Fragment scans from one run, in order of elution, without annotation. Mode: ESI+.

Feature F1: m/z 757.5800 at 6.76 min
* 757.581;100
* 755.594;6
* 411.366;3
* 754.504;2
* 753.615;2
* 323.257;2
* 228.205;1
* 706.482;1
* 175.123;1
* 754.593;1
* 445.239;1
* 321.705;1
* 494.337;1
* 754.631;1
* 738.588;1
* 641.449;1
* 754.440;1
* 227.202;1
* 229.225;1
* 155.075;1
* 145.118;1
* 259.856;1

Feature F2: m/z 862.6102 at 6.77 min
* 273.187;100
* 186.122;89
* 244.165;80
* 117.087;73
* 215.144;64
* 175.131;63
* 302.209;62
* 157.120;45
* 331.227;45
* 737.502;44
* 101.091;40
* 505.338;39
* 858.580;39
* 233.174;39
* 859.083;37
* 679.459;37
* 447.296;36
* 621.418;36
* 360.252;35
* 99.076;35
* 563.377;33
* 795.542;32

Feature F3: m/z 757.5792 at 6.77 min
* 757.579;100
* 227.198;6
* 755.605;5
* 228.201;5
* 754.598;3
* 753.636;3
* 380.254;2
* 445.238;2
* 576.532;2
* 755.533;2
* 185.129;1
* 397.369;1
* 525.360;1
* 487.332;1
* 739.611;1
* 754.380;1
* 295.242;1
* 583.890;1
* 627.447;1
* 184.119;1
* 389.258;1
* 111.113;1

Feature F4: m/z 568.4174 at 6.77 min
* 108.081;100
* 117.087;88
* 175.130;79
* 115.073;41
* 87.039;41
* 233.172;34
* 166.125;30
* 411.360;28
* 137.105;21
* 157.124;17
* 291.217;17
* 99.075;16
* 282.283;14
* 565.575;12
* 118.100;12
* 349.256;12
* 221.160;11
* 425.309;10
* 195.145;10
* 311.314;10
* 310.308;9
* 309.224;9

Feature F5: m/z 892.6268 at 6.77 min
* 302.209;100
* 273.183;75
* 175.134;63
* 186.125;63
* 215.144;59
* 244.162;58
* 331.232;57
* 117.086;57
* 447.290;49
* 563.380;48
* 99.076;39
* 159.135;36
* 101.093;36
* 233.173;34
* 505.344;34
* 889.644;34
* 360.250;30
* 863.116;29
* 679.461;28
* 389.286;27
* 853.583;25
* 389.252;22

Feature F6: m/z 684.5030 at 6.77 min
* 117.088;100
* 175.132;74
* 233.172;37
* 137.105;37
* 681.564;35
* 166.126;31
* 115.071;28
* 108.082;19
* 87.040;19
* 157.120;18
* 204.152;18
* 682.561;16
* 291.217;14
* 99.076;14
* 234.181;14
* 176.138;13
* 367.138;12
* 367.273;12
* 366.142;12
* 195.147;10
* 425.312;10
* 365.141;9

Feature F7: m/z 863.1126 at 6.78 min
* 215.145;100
* 186.122;90
* 244.166;89
* 273.188;88
* 117.088;87
* 302.208;83
* 679.463;64
* 175.131;62
* 621.420;56
* 233.175;56
* 389.254;52
* 737.500;52
* 447.297;51
* 505.338;48
* 563.375;48
* 795.540;43
* 101.092;41
* 157.101;41
* 331.229;35
* 360.250;34
* 157.119;33
* 99.076;31

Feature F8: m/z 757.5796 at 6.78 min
* 757.577;100
* 755.624;3
* 227.202;3
* 754.640;3
* 753.607;2
* 755.496;2
* 467.308;2
* 166.161;2
* 193.156;2
* 365.145;1
* 101.098;1
* 320.760;1
* 409.276;1
* 497.333;1
* 499.339;1
* 612.485;1
* 467.807;1
* 172.109;1
* 738.558;1
* 369.260;1
* 411.365;1
* 195.807;1

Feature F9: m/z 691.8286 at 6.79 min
* 227.201;100
* 117.089;95
* 233.175;82
* 166.128;72
* 137.103;68
* 175.131;58
* 115.072;53
* 244.161;39
* 108.081;37
* 195.147;36
* 157.121;32
* 563.382;32
* 621.422;31
* 215.147;30
* 195.802;30
* 505.337;28
* 679.458;26
* 99.076;25
* 101.092;25
* 427.306;25
* 228.203;24
* 389.252;21

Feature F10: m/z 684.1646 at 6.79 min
* 117.088;100
* 681.560;62
* 175.131;61
* 108.081;58
* 233.175;45
* 682.570;37
* 115.071;35
* 680.542;32
* 166.126;25
* 137.103;24
* 157.122;22
* 87.040;22
* 99.076;20
* 291.209;18
* 101.092;17
* 366.139;15
* 365.130;14
* 425.302;13
* 338.112;13
* 118.092;13
* 349.258;11
* 337.102;11

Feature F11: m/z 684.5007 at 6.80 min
* 175.133;100
* 117.087;68
* 108.081;52
* 233.173;48
* 137.104;36
* 166.126;29
* 681.550;28
* 115.073;27
* 682.561;25
* 291.219;24
* 157.122;19
* 204.154;18
* 195.151;18
* 118.089;18
* 99.076;16
* 87.039;14
* 231.162;13
* 367.146;13
* 101.090;11
* 159.133;11
* 366.139;11
* 338.108;11

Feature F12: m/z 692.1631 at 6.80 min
* 227.200;100
* 108.082;81
* 117.088;73
* 166.123;46
* 137.104;41
* 115.071;32
* 101.091;30
* 195.149;28
* 563.379;28
* 233.172;27
* 175.129;25
* 447.292;23
* 99.077;23
* 215.150;22
* 291.215;21
* 186.123;21
* 389.252;20
* 244.166;19
* 505.341;18
* 157.120;15
* 87.041;15
* 159.136;15

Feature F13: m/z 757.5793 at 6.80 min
* 757.581;100
* 753.617;4
* 227.197;3
* 157.125;2
* 755.575;2
* 228.202;2
* 215.144;2
* 445.235;2
* 411.365;2
* 137.098;2
* 286.866;2
* 233.177;2
* 274.188;2
* 337.100;2
* 323.255;2
* 447.311;2
* 622.033;2
* 697.518;2
* 174.116;1
* 133.081;1
* 475.299;1
* 393.361;1

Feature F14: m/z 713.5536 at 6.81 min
* 713.554;100
* 117.087;4
* 233.174;4
* 195.148;3
* 711.595;2
* 710.602;2
* 323.255;2
* 115.073;2
* 186.124;2
* 157.121;2
* 227.205;2
* 175.130;2
* 621.419;2
* 711.813;2
* 711.516;2
* 273.184;1
* 224.169;1
* 244.167;1
* 429.282;1
* 397.389;1
* 397.283;1
* 279.068;1

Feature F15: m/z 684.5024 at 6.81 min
* 117.087;100
* 108.083;63
* 175.131;59
* 681.564;46
* 137.104;36
* 682.570;30
* 115.073;29
* 233.170;25
* 166.125;25
* 291.221;25
* 99.077;19
* 157.121;18
* 365.132;15
* 87.039;14
* 367.274;14
* 262.199;13
* 176.136;11
* 115.107;10
* 680.546;9
* 204.153;9
* 366.131;9
* 159.145;9

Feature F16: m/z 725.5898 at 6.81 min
* 725.589;100
* 723.575;8
* 663.460;8
* 551.329;5
* 664.460;4
* 608.396;4
* 721.565;3
* 607.386;3
* 722.576;3
* 213.108;2
* 723.518;2
* 665.469;2
* 205.158;2
* 283.264;2
* 685.437;2
* 495.276;2
* 117.088;1
* 313.209;1
* 364.272;1
* 469.376;1
* 492.991;1
* 108.083;1

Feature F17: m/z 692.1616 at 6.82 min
* 227.201;100
* 108.082;48
* 117.088;45
* 166.125;43
* 175.132;35
* 233.175;33
* 195.148;31
* 137.102;23
* 186.125;20
* 447.290;20
* 505.337;17
* 563.378;16
* 115.073;15
* 196.134;15
* 389.254;15
* 215.142;14
* 101.093;13
* 259.851;13
* 118.093;13
* 81.025;12
* 157.118;12
* 176.790;12

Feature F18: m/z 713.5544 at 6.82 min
* 713.554;100
* 711.578;4
* 175.131;3
* 710.477;2
* 710.603;2
* 228.197;2
* 711.140;2
* 137.104;2
* 157.119;2
* 711.473;2
* 117.089;2
* 108.080;2
* 233.175;2
* 99.077;2
* 389.248;2
* 709.584;1
* 366.139;1
* 247.831;1
* 710.794;1
* 101.087;1
* 302.204;1
* 679.448;1

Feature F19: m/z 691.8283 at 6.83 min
* 227.199;100
* 117.087;57
* 233.174;44
* 166.124;43
* 108.082;41
* 224.169;29
* 175.132;27
* 195.149;26
* 137.106;26
* 99.076;24
* 215.153;21
* 115.069;20
* 447.287;19
* 157.119;19
* 679.454;18
* 273.187;18
* 101.094;18
* 81.026;17
* 228.196;15
* 505.339;15
* 157.101;15
* 279.195;14

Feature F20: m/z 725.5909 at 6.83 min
* 725.589;100
* 663.449;11
* 723.579;8
* 664.461;6
* 495.270;3
* 685.443;3
* 607.399;3
* 722.552;2
* 117.090;2
* 157.120;2
* 283.265;2
* 551.331;2
* 721.556;2
* 309.272;2
* 277.231;2
* 496.268;2
* 445.281;2
* 665.468;1
* 705.608;1
* 721.521;1
* 361.238;1
* 723.680;1

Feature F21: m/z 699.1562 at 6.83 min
* 380.247;100
* 247.830;85
* 117.089;73
* 697.563;66
* 283.262;64
* 115.108;56
* 554.371;54
* 389.248;53
* 438.291;48
* 115.074;47
* 325.218;47
* 99.078;46
* 228.814;45
* 695.544;45
* 175.132;39
* 447.288;39
* 467.809;39
* 248.164;37
* 345.232;37
* 496.328;36
* 679.465;36
* 166.126;36

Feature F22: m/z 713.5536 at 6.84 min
* 713.554;100
* 711.576;5
* 175.131;3
* 137.104;3
* 711.464;2
* 87.040;2
* 101.091;2
* 117.088;2
* 710.792;2
* 157.118;2
* 235.155;1
* 283.263;1
* 506.342;1
* 99.077;1
* 215.145;1
* 621.424;1
* 108.086;1
* 253.212;1
* 244.165;1
* 331.206;1
* 710.559;1
* 563.375;1

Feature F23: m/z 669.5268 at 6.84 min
* 669.528;100
* 667.545;11
* 325.201;6
* 365.121;6
* 326.200;3
* 177.119;3
* 667.454;3
* 169.092;2
* 322.225;2
* 666.501;2
* 101.093;2
* 137.867;2
* 430.103;2
* 115.070;2
* 511.219;2
* 310.282;2
* 293.120;2
* 466.813;2
* 563.355;2
* 525.066;2
* 137.018;2
* 653.573;2

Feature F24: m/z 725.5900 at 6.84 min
* 725.588;100
* 663.450;12
* 607.394;8
* 664.452;6
* 551.334;6
* 723.578;6
* 665.463;4
* 195.136;3
* 496.267;2
* 283.259;2
* 722.547;2
* 267.177;1
* 117.101;1
* 153.097;1
* 686.430;1
* 363.235;1
* 495.263;1
* 552.310;1
* 610.406;1
* 723.657;1
* 685.444;1
* 706.547;1

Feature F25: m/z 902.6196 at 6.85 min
* 902.619;100
* 899.645;12
* 900.646;9
* 900.161;8
* 273.188;7
* 81.027;7
* 175.129;7
* 115.072;6
* 186.122;6
* 901.107;6
* 899.147;6
* 899.940;6
* 445.283;5
* 215.140;5
* 899.831;4
* 453.803;4
* 289.198;4
* 320.882;4
* 621.421;4
* 622.438;4
* 505.334;4
* 678.436;4

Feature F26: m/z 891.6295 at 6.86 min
* 888.096;100
* 215.148;55
* 302.205;54
* 887.597;53
* 186.122;46
* 175.131;42
* 888.603;40
* 679.459;40
* 355.072;39
* 621.422;33
* 389.250;32
* 889.102;32
* 117.087;32
* 244.163;31
* 387.238;29
* 233.173;26
* 418.284;26
* 371.104;26
* 273.187;25
* 447.294;25
* 735.494;23
* 795.545;22

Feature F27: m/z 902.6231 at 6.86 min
* 902.623;100
* 900.643;19
* 900.147;17
* 899.655;10
* 899.143;6
* 159.132;6
* 233.178;5
* 505.321;4
* 898.710;4
* 503.309;4
* 793.512;4
* 795.531;4
* 679.460;3
* 447.292;3
* 621.409;3
* 901.112;3
* 115.074;3
* 273.183;3
* 737.489;3
* 824.541;3
* 841.063;3
* 166.121;3

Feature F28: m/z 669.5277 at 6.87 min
* 669.528;100
* 667.558;3
* 325.201;2
* 365.134;2
* 227.202;1
* 228.200;1
* 327.140;1
* 469.346;1
* 245.090;1
* 233.154;1
* 377.329;1
* 667.470;1
* 323.273;1
* 383.221;1
* 655.571;1
* 654.406;1
* 410.365;1
* 596.539;1
* 201.159;1
* 527.350;1
* 547.364;1
* 591.512;1

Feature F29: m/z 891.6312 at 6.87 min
* 888.100;100
* 117.087;65
* 888.601;61
* 887.595;60
* 186.122;59
* 273.188;59
* 175.131;45
* 244.168;40
* 302.211;37
* 331.227;35
* 737.501;35
* 101.093;29
* 619.404;29
* 215.146;29
* 447.297;26
* 621.424;26
* 795.549;25
* 243.156;24
* 505.340;24
* 159.136;23
* 157.121;22
* 99.074;22

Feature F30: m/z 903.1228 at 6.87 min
* 903.122;100
* 901.616;48
* 900.141;12
* 900.643;10
* 899.679;6
* 899.637;6
* 737.497;5
* 901.142;5
* 795.538;4
* 117.090;4
* 447.290;4
* 214.140;3
* 331.730;3
* 901.079;3
* 853.585;3
* 175.131;3
* 679.455;3
* 186.117;3
* 505.337;3
* 185.116;2
* 233.172;2
* 503.314;2

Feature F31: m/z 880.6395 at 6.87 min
* 233.176;100
* 175.132;99
* 291.214;83
* 117.089;66
* 108.082;59
* 137.104;42
* 159.138;36
* 115.072;34
* 217.102;32
* 87.039;31
* 349.261;27
* 166.126;26
* 157.119;24
* 475.289;23
* 204.156;23
* 426.311;22
* 320.231;19
* 101.094;17
* 229.141;15
* 349.772;15
* 367.268;15
* 176.133;14

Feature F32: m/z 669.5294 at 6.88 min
* 669.527;100
* 365.131;3
* 667.547;3
* 325.201;2
* 667.497;1
* 233.149;1
* 425.322;1
* 666.592;1
* 233.172;1
* 667.408;1
* 667.343;1
* 421.238;1
* 108.086;1
* 666.442;1
* 307.265;1
* 337.295;1
* 407.371;1
* 273.166;1
* 626.900;1
* 299.150;1
* 326.202;1
* 356.253;1

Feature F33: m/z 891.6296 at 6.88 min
* 888.101;100
* 888.602;63
* 887.601;58
* 621.419;48
* 244.167;46
* 117.087;45
* 273.187;43
* 505.332;37
* 186.123;36
* 233.175;35
* 853.585;33
* 302.206;32
* 206.138;32
* 157.120;30
* 889.104;28
* 215.145;27
* 389.251;26
* 563.377;25
* 796.541;25
* 115.071;24
* 175.131;23
* 331.223;22

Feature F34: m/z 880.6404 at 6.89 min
* 233.173;100
* 175.131;63
* 117.087;62
* 262.197;47
* 291.215;41
* 137.104;39
* 166.127;32
* 99.076;27
* 108.083;26
* 101.092;24
* 87.039;23
* 115.070;23
* 157.121;21
* 258.161;16
* 215.162;14
* 349.256;14
* 204.154;13
* 79.060;12
* 217.102;12
* 320.244;12
* 349.759;12
* 159.137;11

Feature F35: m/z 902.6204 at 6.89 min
* 902.621;100
* 900.647;10
* 900.140;8
* 899.657;3
* 186.126;3
* 899.137;3
* 795.547;3
* 157.117;2
* 117.087;2
* 853.589;2
* 273.206;2
* 206.139;2
* 101.092;2
* 679.455;2
* 737.489;2
* 796.540;1
* 506.336;1
* 387.245;1
* 505.337;1
* 215.138;1
* 775.540;1
* 899.939;1

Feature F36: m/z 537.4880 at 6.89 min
* 537.486;100
* 282.278;20
* 263.240;14
* 519.493;13
* 135.115;12
* 109.099;10
* 113.093;9
* 262.260;9
* 245.229;9
* 83.080;8
* 151.145;8
* 264.258;8
* 489.792;8
* 535.293;8
* 179.140;8
* 249.053;8
* 133.102;8
* 137.092;7
* 299.301;7
* 299.254;7
* 246.239;7
* 274.177;7

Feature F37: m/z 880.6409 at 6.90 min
* 233.175;100
* 175.131;87
* 117.088;58
* 262.195;47
* 204.154;40
* 291.216;37
* 137.104;35
* 166.126;35
* 320.237;34
* 87.039;31
* 99.076;30
* 157.120;28
* 115.072;28
* 101.093;27
* 108.084;26
* 407.302;18
* 349.257;18
* 231.158;17
* 159.134;17
* 309.231;17
* 425.313;15
* 291.719;13

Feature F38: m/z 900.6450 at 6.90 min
* 900.649;100
* 186.123;51
* 117.088;45
* 447.296;36
* 505.334;34
* 621.420;31
* 737.495;31
* 795.549;30
* 563.371;27
* 243.159;26
* 175.132;25
* 302.210;24
* 899.137;24
* 679.474;21
* 291.211;19
* 185.114;19
* 853.590;19
* 898.700;18
* 897.674;18
* 244.173;17
* 680.473;15
* 389.257;15

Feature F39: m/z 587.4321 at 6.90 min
* 117.088;100
* 108.082;66
* 115.072;63
* 175.132;58
* 137.104;50
* 233.173;39
* 87.041;29
* 558.011;19
* 291.221;19
* 102.095;18
* 101.090;16
* 176.133;16
* 411.363;14
* 157.118;13
* 425.309;12
* 166.127;12
* 507.415;12
* 99.077;11
* 234.178;10
* 407.289;9
* 314.304;9
* 541.397;9

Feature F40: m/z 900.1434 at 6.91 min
* 900.144;100
* 621.416;31
* 897.664;21
* 737.503;19
* 795.539;18
* 853.581;18
* 186.126;17
* 447.287;16
* 898.172;16
* 233.179;15
* 448.298;14
* 563.393;14
* 175.131;13
* 302.209;13
* 115.071;12
* 99.074;11
* 738.518;11
* 891.634;11
* 679.454;10
* 353.228;10
* 892.643;10
* 117.087;9

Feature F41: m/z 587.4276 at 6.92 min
* 117.088;100
* 108.083;89
* 175.129;70
* 87.040;52
* 233.174;51
* 137.105;30
* 166.127;30
* 115.073;20
* 558.022;18
* 99.074;15
* 157.118;12
* 585.458;10
* 145.099;9
* 475.997;8
* 204.154;7
* 559.029;7
* 262.195;7
* 125.130;7
* 117.111;7
* 367.268;7
* 497.219;7
* 553.369;7

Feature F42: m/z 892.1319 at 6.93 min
* 244.166;100
* 302.208;100
* 117.088;94
* 273.188;93
* 215.144;89
* 186.121;80
* 175.130;73
* 737.502;65
* 505.337;64
* 888.601;63
* 563.376;60
* 679.461;60
* 888.095;57
* 101.092;57
* 795.541;52
* 157.121;52
* 447.298;51
* 302.711;49
* 389.266;44
* 233.173;43
* 99.076;42
* 621.416;42

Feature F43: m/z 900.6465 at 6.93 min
* 900.648;100
* 679.455;47
* 447.302;37
* 795.544;21
* 157.101;20
* 244.163;20
* 215.143;18
* 737.506;17
* 796.551;16
* 621.417;16
* 117.089;15
* 331.211;14
* 563.363;14
* 389.259;13
* 302.199;12
* 897.654;11
* 505.340;10
* 891.636;10
* 853.579;10
* 898.716;10
* 137.102;10
* 448.297;9

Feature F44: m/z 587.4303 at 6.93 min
* 175.131;100
* 117.089;94
* 108.081;66
* 233.172;47
* 137.106;43
* 87.039;33
* 558.012;26
* 166.122;21
* 204.156;15
* 99.076;14
* 157.121;14
* 115.070;13
* 176.135;13
* 541.400;13
* 101.095;12
* 291.217;10
* 349.256;10
* 337.101;9
* 367.266;8
* 309.232;8
* 426.344;8
* 309.282;7

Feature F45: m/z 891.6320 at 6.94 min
* 273.187;100
* 186.123;99
* 244.166;97
* 215.145;89
* 302.208;84
* 117.088;68
* 175.130;67
* 233.174;58
* 621.419;58
* 888.099;55
* 389.250;47
* 101.092;47
* 795.540;45
* 563.380;45
* 737.498;45
* 505.340;44
* 887.598;43
* 679.460;43
* 447.296;39
* 331.227;38
* 206.138;38
* 99.077;33

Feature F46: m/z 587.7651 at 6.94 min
* 175.133;100
* 117.087;84
* 108.082;78
* 115.072;45
* 137.106;43
* 166.127;43
* 87.038;37
* 233.173;32
* 558.015;29
* 99.076;27
* 101.093;22
* 195.153;21
* 349.260;20
* 586.049;20
* 204.155;16
* 291.219;15
* 425.308;14
* 204.178;12
* 224.169;12
* 367.263;11
* 146.111;10
* 483.353;10

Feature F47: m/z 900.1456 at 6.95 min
* 900.149;100
* 447.287;29
* 621.413;22
* 233.174;22
* 737.503;22
* 679.444;21
* 186.122;16
* 273.183;15
* 795.546;13
* 897.653;13
* 117.088;13
* 563.369;13
* 389.255;12
* 206.139;12
* 99.077;11
* 157.104;11
* 215.146;10
* 897.709;10
* 505.326;9
* 796.550;8
* 255.234;8
* 738.505;8

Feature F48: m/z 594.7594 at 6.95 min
* 117.087;100
* 108.081;59
* 137.105;52
* 215.148;45
* 157.120;40
* 166.126;40
* 244.166;40
* 195.801;38
* 175.134;33
* 389.246;31
* 101.094;28
* 195.149;27
* 302.208;25
* 157.104;25
* 204.154;23
* 81.025;22
* 233.173;20
* 115.072;19
* 235.159;19
* 313.195;19
* 206.139;18
* 563.387;18

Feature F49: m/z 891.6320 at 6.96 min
* 273.188;100
* 302.208;88
* 244.165;76
* 186.122;72
* 175.131;67
* 215.144;64
* 117.089;59
* 233.174;52
* 331.230;48
* 563.377;41
* 679.463;41
* 737.500;38
* 621.419;38
* 206.138;37
* 795.545;37
* 389.263;33
* 887.599;33
* 157.119;32
* 505.335;32
* 101.092;30
* 888.104;28
* 99.076;28

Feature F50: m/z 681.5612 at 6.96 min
* 681.563;100
* 365.137;62
* 337.107;27
* 117.087;26
* 175.132;20
* 108.083;15
* 233.172;15
* 366.142;14
* 137.104;9
* 338.107;7
* 115.072;6
* 626.393;6
* 367.268;5
* 87.038;5
* 625.382;5
* 99.075;4
* 157.120;4
* 309.227;4
* 166.127;4
* 425.310;4
* 679.549;3
* 224.171;3

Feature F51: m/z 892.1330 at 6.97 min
* 244.166;100
* 273.186;92
* 215.144;87
* 117.088;75
* 302.208;63
* 186.122;63
* 175.132;61
* 233.175;59
* 505.339;54
* 331.229;52
* 737.500;51
* 679.458;49
* 621.418;49
* 447.296;46
* 389.258;45
* 157.120;42
* 795.539;39
* 563.379;38
* 101.092;37
* 157.102;34
* 360.251;33
* 99.076;31

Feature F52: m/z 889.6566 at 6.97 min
* 175.131;100
* 186.123;98
* 273.186;98
* 244.165;87
* 117.088;81
* 389.257;69
* 215.145;68
* 302.207;57
* 505.336;55
* 621.421;55
* 447.297;53
* 233.174;53
* 795.540;52
* 737.499;51
* 99.076;51
* 679.461;49
* 157.100;48
* 853.584;45
* 331.226;40
* 101.092;39
* 157.121;38
* 563.378;33

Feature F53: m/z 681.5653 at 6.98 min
* 681.565;100
* 365.136;56
* 117.088;23
* 175.132;22
* 337.105;20
* 366.140;17
* 338.110;10
* 137.104;10
* 108.080;9
* 99.076;8
* 625.379;8
* 115.073;7
* 233.176;6
* 87.039;6
* 204.153;5
* 569.329;5
* 157.120;5
* 367.146;4
* 309.282;4
* 679.558;4
* 101.090;4
* 291.226;3

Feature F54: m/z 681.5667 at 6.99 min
* 681.563;100
* 365.136;67
* 337.104;33
* 117.087;26
* 175.131;17
* 108.082;14
* 366.139;11
* 115.071;10
* 233.177;9
* 625.378;8
* 137.103;7
* 338.110;7
* 679.557;4
* 87.038;3
* 513.259;3
* 425.315;3
* 291.212;3
* 569.321;3
* 309.279;3
* 626.385;3
* 101.094;3
* 679.460;3

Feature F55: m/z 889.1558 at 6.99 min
* 273.187;100
* 175.133;91
* 244.166;82
* 215.144;82
* 117.088;77
* 186.124;61
* 679.459;53
* 302.207;49
* 447.294;46
* 331.231;43
* 737.502;43
* 389.256;43
* 563.379;41
* 101.092;40
* 621.419;38
* 795.542;37
* 505.334;35
* 233.176;34
* 99.078;30
* 157.103;26
* 418.291;25
* 853.580;24

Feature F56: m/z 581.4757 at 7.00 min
* 581.477;100
* 579.493;10
* 558.019;4
* 564.520;4
* 299.259;3
* 411.371;3
* 563.503;2
* 495.299;2
* 84.039;2
* 135.123;2
* 125.060;2
* 228.196;2
* 282.290;2
* 133.085;2
* 252.290;2
* 555.216;2
* 263.230;2
* 154.093;2
* 565.523;2
* 143.001;2
* 155.106;2
* 231.031;2

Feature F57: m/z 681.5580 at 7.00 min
* 681.563;100
* 365.137;82
* 337.103;33
* 117.089;25
* 366.142;23
* 309.277;11
* 233.176;11
* 175.130;10
* 338.112;8
* 679.546;7
* 108.081;6
* 569.327;5
* 291.219;5
* 137.103;4
* 513.257;4
* 284.268;4
* 166.126;3
* 224.170;3
* 157.121;3
* 625.393;3
* 309.230;3
* 365.093;3

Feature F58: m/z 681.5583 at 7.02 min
* 365.136;100
* 681.563;97
* 337.104;62
* 366.138;25
* 338.115;17
* 309.278;12
* 117.086;12
* 166.127;10
* 175.133;10
* 108.082;10
* 233.177;9
* 115.073;8
* 625.371;7
* 365.177;6
* 679.551;6
* 569.323;5
* 157.119;5
* 87.040;4
* 81.066;3
* 99.075;3
* 195.145;3
* 291.219;3

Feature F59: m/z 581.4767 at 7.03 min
* 581.475;100
* 411.360;13
* 579.495;6
* 412.367;3
* 558.022;3
* 395.357;2
* 413.375;2
* 227.188;2
* 564.545;2
* 327.965;1
* 289.039;1
* 339.297;1
* 225.086;1
* 89.057;1
* 219.212;1
* 395.416;1
* 423.335;1
* 578.542;1
* 125.093;1
* 255.224;1
* 329.087;1
* 147.093;1

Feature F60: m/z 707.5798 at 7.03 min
* 707.579;100
* 365.138;63
* 117.088;17
* 366.143;14
* 175.134;9
* 233.174;9
* 283.266;7
* 137.104;6
* 166.125;5
* 87.039;4
* 176.133;4
* 497.340;4
* 244.171;4
* 705.521;4
* 99.077;4
* 367.148;3
* 486.856;3
* 703.442;3
* 115.068;3
* 177.115;3
* 473.150;3
* 115.084;3

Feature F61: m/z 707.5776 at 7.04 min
* 707.580;100
* 365.137;60
* 117.088;31
* 366.139;13
* 175.129;10
* 233.174;10
* 231.197;6
* 195.148;6
* 283.267;6
* 173.152;6
* 291.217;5
* 108.082;4
* 255.236;4
* 621.419;4
* 598.445;4
* 157.120;4
* 554.366;3
* 267.178;3
* 101.092;3
* 137.100;3
* 235.004;3
* 344.891;3

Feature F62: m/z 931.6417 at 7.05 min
* 931.641;100
* 929.676;11
* 215.144;9
* 117.088;8
* 447.300;7
* 927.627;7
* 291.210;7
* 99.077;6
* 929.172;6
* 928.204;6
* 928.668;6
* 796.556;5
* 640.926;5
* 854.583;4
* 115.070;4
* 157.101;4
* 930.124;4
* 233.166;4
* 438.290;4
* 869.712;4
* 321.712;4
* 167.092;4

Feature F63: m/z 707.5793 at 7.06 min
* 707.581;100
* 365.136;61
* 117.086;21
* 366.143;13
* 175.131;9
* 115.071;9
* 291.218;7
* 233.177;6
* 137.105;5
* 115.108;5
* 227.199;4
* 705.429;4
* 705.565;4
* 99.077;4
* 173.155;4
* 253.841;4
* 255.230;3
* 283.261;3
* 409.281;3
* 349.256;3
* 195.801;3
* 87.039;3

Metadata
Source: Homo sapiens
Acquired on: maXis
Sample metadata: clinical group: healthy; material: skin
Dataset: DrugMetabolism
Keywords: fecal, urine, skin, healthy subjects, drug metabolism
